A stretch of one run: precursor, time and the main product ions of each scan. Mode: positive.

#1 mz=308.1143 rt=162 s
95.0423|43;95.0849|165;97.0893|38;107.9837|39;107.9945|47;109.1005|282;110.1060|67;113.0198|37;119.0840|160;120.0506|33;121.0967|58;123.0473|36;123.0826|384;124.0800|84;126.0200|558;127.0324|39;137.0945|1000;138.0976|128;147.0794|144;150.0483|39;164.0728|39;165.0906|609;166.0909|52;177.0424|37;184.0017|38;204.0397|44;206.0535|60;207.0469|42;209.9850|38;233.8973|39;259.9692|37;262.1073|83;263.1054|42;284.0721|35

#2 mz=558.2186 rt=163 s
210.0404|16;212.0413|34;217.1041|31;232.0262|18;243.1172|24;261.1303|48;287.1436|42;305.1552|47;320.0784|20;331.1733|31;338.0827|26;349.1849|50;364.1031|51;375.1970|31;382.1176|31;393.2090|512;394.2088|88;405.2056|74;406.2066|23;408.1297|29;426.1372|32;432.2197|135;433.2195|54;452.1539|30;470.1692|29;476.2443|61;514.1896|19;540.2120|22;558.2168|1000

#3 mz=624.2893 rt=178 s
210.0423|204;393.9689|54;455.9858|34;475.9902|39;477.9860|64;525.2875|187;526.2918|49;540.0063|169;558.0162|57;622.0285|1000

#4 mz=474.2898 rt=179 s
103.0414|608;126.0220|1000;126.0527|340;133.0795|546;149.0276|325;157.0827|335;167.0473|388;177.1077|435;181.0885|426;184.0445|330;190.0320|392;193.0658|770;201.0882|335;207.1231|383;210.0814|316;211.0951|316;213.0524|383;231.0465|483;253.9722|579;264.0915|502;265.1606|349;326.0365|320;336.0515|316;341.8701|345;346.1343|421;357.0415|392;365.0486|316;369.1298|459;372.1697|402;378.0386|359;393.2021|411;397.0591|435;440.1554|517;452.1840|340;454.0617|459;463.2686|364

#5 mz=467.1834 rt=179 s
207.0551|44;277.0958|35;349.1788|117;365.1498|33;407.1867|641;408.1923|155;409.1825|31;426.0590|45;435.2178|39;465.1942|1000;467.1865|259

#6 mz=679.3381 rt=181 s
117.0890|33;131.0679|81;133.0846|1000;134.0882|112;175.0976|54;177.1109|571;178.1144|51;221.1355|178;239.1422|54;265.1625|62;283.1489|32;327.1994|61;459.2704|43;503.3012|248;504.3096|61

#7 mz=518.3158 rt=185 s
133.0596|116;133.0838|1000;134.0885|56;148.0046|80;174.0315|53;175.0968|149;177.1102|473;193.0641|74;195.1248|59;205.0396|53;207.0475|49;209.0552|51;221.1076|65;221.1335|168;226.1381|45;239.0770|66;239.1539|64;265.1664|107;283.1708|136;287.0461|46;287.1320|45;299.1276|45;309.1956|122;321.1243|53;327.1478|60;353.2122|53;386.9243|52;399.2173|52;415.2436|48;456.0835|58;459.2373|49;473.2740|47;499.2136|47;503.3073|361;504.2981|72;511.2163|48

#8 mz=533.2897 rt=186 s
103.0374|1000;103.0757|48;126.0235|57;127.0255|49;130.0394|48;131.0652|89;133.0649|102;133.0848|445;147.0681|60;148.0012|48;151.1147|57;154.0944|69;160.0745|73;175.0931|224;176.0675|59;177.0783|48;177.1074|175;191.0882|135;192.0609|55;192.0898|51;201.0245|49;213.1111|68;214.1215|76;217.1079|79;219.1131|117;221.1297|62;230.1620|57;277.0887|57;289.1098|77;337.2081|49;358.1025|57;388.1058|57;418.1782|61;473.1853|82;474.1602|71;531.1908|118

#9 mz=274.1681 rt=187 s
102.0661|294;110.0759|237;111.0414|361;121.0260|284;131.0055|251;138.9968|258;151.0287|398;163.0319|261;164.9870|271;167.0244|251;175.0518|328;181.0393|314;183.0364|301;185.0190|234;189.0409|314;190.0542|318;193.0550|923;195.0587|328;197.0615|298;205.0850|281;206.0357|234;207.0526|1000;208.0847|241;209.0518|314;211.0496|344;219.0819|622;225.0753|331;228.0981|351;233.0565|281;250.1325|241;251.0374|512;251.0788|779;252.0692|415;255.0793|278;263.1089|385;272.1319|920

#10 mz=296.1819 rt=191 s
109.1011|921;122.1084|451;123.0220|438;123.1192|464;126.0163|595;127.0167|458;133.0917|778;137.0109|451;147.0741|451;152.1158|647;154.0829|542;165.0658|726;177.1089|490;182.0733|771;184.0803|641;189.0744|542;193.0710|771;221.0740|562;227.1098|510;245.2297|667;250.0532|556;250.1033|1000;250.1301|876;251.1177|601;252.0449|451;277.0538|536;280.1087|503

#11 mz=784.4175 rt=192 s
102.0669|49;131.0655|78;133.0862|1000;134.0867|94;136.1051|60;141.0123|74;167.1203|71;175.0919|72;177.0764|108;177.1107|601;182.0032|49;189.0901|72;197.0792|64;221.0746|54;221.1398|282;223.1427|58;265.0827|54;265.1617|58;265.1796|98;283.1801|57;314.1056|67;327.2033|86;359.1028|52;396.0810|55;464.2580|53;503.2847|78;534.2290|70;569.3187|81;591.3467|310;592.2364|62;611.2657|52;613.2585|69;613.3424|477;614.3422|66;695.1790|60;784.4253|128

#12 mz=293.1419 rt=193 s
125.9684|82;126.0206|212;133.0986|115;163.0212|75;174.0725|77;181.0320|177;183.0764|79;189.0397|131;195.0577|79;196.0847|288;205.0831|65;207.0524|463;208.0697|83;216.0804|63;218.0945|176;219.0834|63;225.0609|106;227.1045|96;233.0688|363;240.1033|95;249.1169|182;251.0792|805;252.0797|102;259.0900|67;271.1317|372;274.1069|66;277.0317|69;277.0883|644;278.0600|80;281.0878|80;293.1401|1000

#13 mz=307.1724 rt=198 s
107.0705|178;130.0676|165;131.0489|174;133.0844|729;135.0467|133;137.0298|135;146.0275|435;148.0641|165;150.0257|178;151.0602|141;156.0659|155;165.0634|1000;166.0690|131;173.0861|174;176.0496|178;177.1127|344;179.0912|127;181.0716|174;182.0895|142;191.0685|219;193.0650|225;201.0942|468;209.1029|129;221.0763|159;228.1085|596;242.0876|189;242.1205|137;257.9743|148;259.9787|137;260.1277|127;264.1112|174;275.0020|234;276.0080|169;276.9922|234;287.1431|223;288.1286|408

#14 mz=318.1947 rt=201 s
102.0673|41;103.0365|35;103.0639|38;106.0424|40;109.0683|33;111.0615|34;124.0713|44;125.0720|33;126.0226|45;130.0661|34;131.0717|54;133.0832|1000;134.0922|101;147.1189|80;151.1077|102;152.1081|31;159.0564|33;159.1055|36;164.1103|49;165.1028|49;165.1269|131;175.1011|119;176.1313|34;177.1120|426;180.1218|54;192.0536|40;193.1224|111;195.1222|49;204.1321|41;208.0849|32;213.1097|38;221.1360|54;222.1487|49;239.1486|114;267.0438|32;283.1555|39

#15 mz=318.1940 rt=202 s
105.0670|67;107.0516|55;115.0714|93;124.0810|63;125.1145|62;126.0169|74;131.0633|82;133.0868|1000;134.0890|60;135.0951|84;135.1192|59;143.0823|55;159.0808|67;161.1021|56;163.1034|54;165.1005|53;165.1263|61;169.0071|54;174.1148|60;177.1118|195;178.1214|112;179.1506|66;193.1159|122;215.0706|64;221.1353|67;239.1441|95;251.1196|59;260.1265|56;273.1220|96;275.0844|67;283.1702|77;289.1641|61;295.1349|54;300.0875|83;301.1008|56;301.1201|74

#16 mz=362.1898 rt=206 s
126.0233|105;133.0615|83;133.0844|682;134.0842|98;161.0549|91;177.1125|427;178.1110|91;191.0723|113;203.0770|114;217.0860|151;217.1163|276;218.1051|109;218.1229|137;222.1477|113;233.0670|96;235.1301|640;236.1350|160;239.1477|88;240.1071|104;241.0970|104;243.1068|88;251.0777|97;286.0732|111;287.1066|93;287.1437|107;327.2009|88;342.1270|117;343.1368|135;359.6873|142;360.1128|202;362.1862|1000

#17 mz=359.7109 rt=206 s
103.0381|447;133.0835|1000;135.0858|189;147.9993|207;166.0896|192;177.1112|881;189.1275|179;191.0599|150;196.0841|244;207.0526|201;207.1216|207;217.1032|222;217.1275|309;221.1373|187;233.1078|177;235.1296|693;239.1534|165;240.1204|160;251.0777|430;277.0985|176;283.1794|170;286.0659|197;337.1842|181;342.1322|221;347.1435|243

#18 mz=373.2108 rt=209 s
133.0826|1000;134.0851|100;135.0961|98;152.0632|91;157.0956|94;165.0916|91;167.0189|89;168.0546|100;177.1095|755;177.1636|330;186.0917|338;194.0730|128;199.0854|173;221.1405|139;222.1440|89;226.0815|350;228.0950|191;231.0932|104;232.1063|111;239.1549|158;245.0366|123;246.1169|113;249.1070|358;251.1173|112;259.1304|144;283.1842|164;313.1300|109;327.1289|89;331.1716|180;347.1724|89

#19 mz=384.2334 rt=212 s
102.0694|49;111.0630|42;113.0376|37;115.0726|49;117.0822|55;130.0429|35;131.0501|37;131.0687|39;133.0551|45;133.0840|1000;134.0837|72;148.0060|84;157.0832|40;159.0997|51;162.1002|45;173.1022|40;177.0788|36;177.1135|450;179.0397|35;186.0886|75;195.1214|89;199.9886|35;200.0984|42;204.0450|47;218.1014|35;221.1416|82;228.0950|104;229.1118|72;230.0781|40;235.1017|37;239.1355|34;239.1553|62;261.0447|45;266.1738|42;282.2079|43;327.0634|74

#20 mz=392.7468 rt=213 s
96.9153|89;105.0679|80;129.0716|113;133.0849|952;135.0759|125;149.0253|152;150.0257|112;177.0683|196;177.1077|439;178.1192|183;183.1188|87;187.1481|75;192.0156|78;193.1239|101;194.0602|84;195.1141|120;199.1072|87;205.0862|1000;206.0782|144;221.1258|108;249.0837|85;268.0825|90;277.1320|83;283.1823|167;295.1725|89;303.1072|128;305.1214|77;316.1197|77;372.1752|76;390.1693|85;391.1965|164

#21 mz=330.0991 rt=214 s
107.0479|119;121.0629|48;131.0851|49;135.0424|40;176.0473|40;177.0880|56;187.0755|33;205.0843|1000;206.0886|160

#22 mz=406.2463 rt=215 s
102.0653|197;103.0329|93;110.0605|61;119.0917|65;124.0799|57;126.0201|97;133.0855|1000;134.0848|201;137.0646|59;145.0623|63;165.0908|85;175.0919|118;177.0418|56;177.0707|66;177.1102|453;180.0789|60;186.1109|56;188.0564|59;190.0525|72;195.0698|74;208.0402|68;209.0464|71;221.1355|199;223.0732|68;239.1480|186;243.0063|85;244.0562|138;244.0770|188;245.0776|65;283.1650|128;349.1774|87;363.1195|108;363.1550|246;386.0527|136;386.1283|58;404.1534|56

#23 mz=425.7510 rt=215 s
133.0853|905;134.0864|82;144.0778|117;148.0057|163;177.1108|1000;178.1034|100;188.1044|93;221.1384|245;243.1170|67;251.0882|75;283.1783|210;284.1793|64;287.1485|87;299.1249|75;309.1877|61;331.1752|78;346.2545|170;403.2119|72;406.1253|203

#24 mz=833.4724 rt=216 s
117.1012|11;133.0856|33;231.1345|16;239.0643|12;243.1132|12;259.1317|14;260.1392|16;299.0571|10;299.1120|20;326.1207|14;345.1405|10;355.0571|10;355.0898|10;362.7876|11;384.1472|38;415.0919|12;418.0878|13;424.1456|16;430.1271|15;433.1452|14;446.1130|17;447.0400|10;602.2473|10;639.1627|10;830.2600|13;831.5052|10;833.4749|1000

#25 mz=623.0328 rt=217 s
125.9887|54;267.9456|40;269.9372|42;274.9358|38;287.9466|47;289.9442|76;292.9254|52;311.9483|37;329.9525|53;331.9524|141;349.9596|38;351.9566|79;352.9430|39;353.9570|57;371.9693|60;373.9686|43;393.9672|251;395.9629|53;413.9760|176;415.9706|157;455.9865|224;457.9814|79;475.9908|292;477.9890|511;478.9884|70;540.0069|1000;541.0073|143;558.0148|385;623.0312|992

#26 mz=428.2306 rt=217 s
102.0721|63;103.0439|84;113.0546|59;126.0246|119;131.0308|66;133.0840|1000;134.0884|60;148.0001|93;149.9939|252;158.0767|50;159.1037|53;162.0231|45;171.0791|65;175.0581|58;175.0976|62;177.1112|643;178.1152|132;182.1091|46;209.1357|45;214.1085|48;216.1258|52;221.1095|54;221.1369|93;225.1739|54;233.1528|57;239.1384|117;273.1389|46;282.1225|56;286.1358|52;293.1711|48;301.1292|47;311.2408|68;340.2085|46;406.1205|68;408.0996|101;408.1357|195

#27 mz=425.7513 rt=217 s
102.0692|41;103.0419|33;131.0694|44;131.0881|33;133.0851|281;135.1010|31;148.0027|1000;149.9972|119;177.0804|39;177.1131|92;178.1142|32;199.0207|34;219.0621|34;221.1326|39;242.0828|32;281.1132|42;283.1631|32;283.1891|33;299.1225|434;300.1290|70;346.2517|36;388.1191|30;406.1285|473;407.1197|52;408.1292|52;424.1302|81

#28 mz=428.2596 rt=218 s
97.1037|52;102.0679|171;111.0705|142;124.0835|52;126.0261|58;129.0647|56;131.0682|61;133.0831|1000;134.0790|62;143.0820|48;148.0014|46;149.9997|63;151.0930|46;157.1016|91;158.0137|48;161.0704|54;162.0230|58;163.0207|55;176.9915|46;177.0746|93;177.1116|320;180.0154|46;195.1131|77;203.1224|71;205.0712|51;209.1261|80;221.1352|56;239.1364|56;261.1400|48;265.1310|50;279.0644|69;283.1799|50;321.1030|46;347.1293|49;395.0848|54;406.1257|131

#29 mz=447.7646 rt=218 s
102.0653|108;133.0852|1000;144.0715|78;151.0921|84;177.1118|681;178.1042|74;188.0968|137;195.1228|74;221.1385|236;239.1430|79;279.0772|720;280.0760|99;283.1746|356;331.1702|87;446.0854|148;446.1215|233;446.2431|89

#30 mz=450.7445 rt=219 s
102.0673|198;133.0848|742;144.0767|156;148.0087|128;171.1172|138;177.1047|687;183.1081|131;190.1124|128;215.1149|166;221.1311|135;239.1430|128;239.1717|191;241.1552|140;243.1228|186;255.1067|128;257.1186|242;279.0739|1000;280.0797|321;283.1735|186;300.1592|172;305.1508|128;309.1935|161;322.1178|163;358.1152|151;386.0406|144;390.1854|152;393.2148|392;410.0589|130;413.1783|149;433.2026|126;449.2298|342

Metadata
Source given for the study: animalia
Instrument: maXis
Preparation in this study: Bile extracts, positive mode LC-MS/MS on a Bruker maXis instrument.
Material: bile
Method: positive mode LC-MS/MS, maXis
Dataset: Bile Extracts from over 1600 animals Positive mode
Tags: Bile Acids, Animals, Bile Salts
Accession: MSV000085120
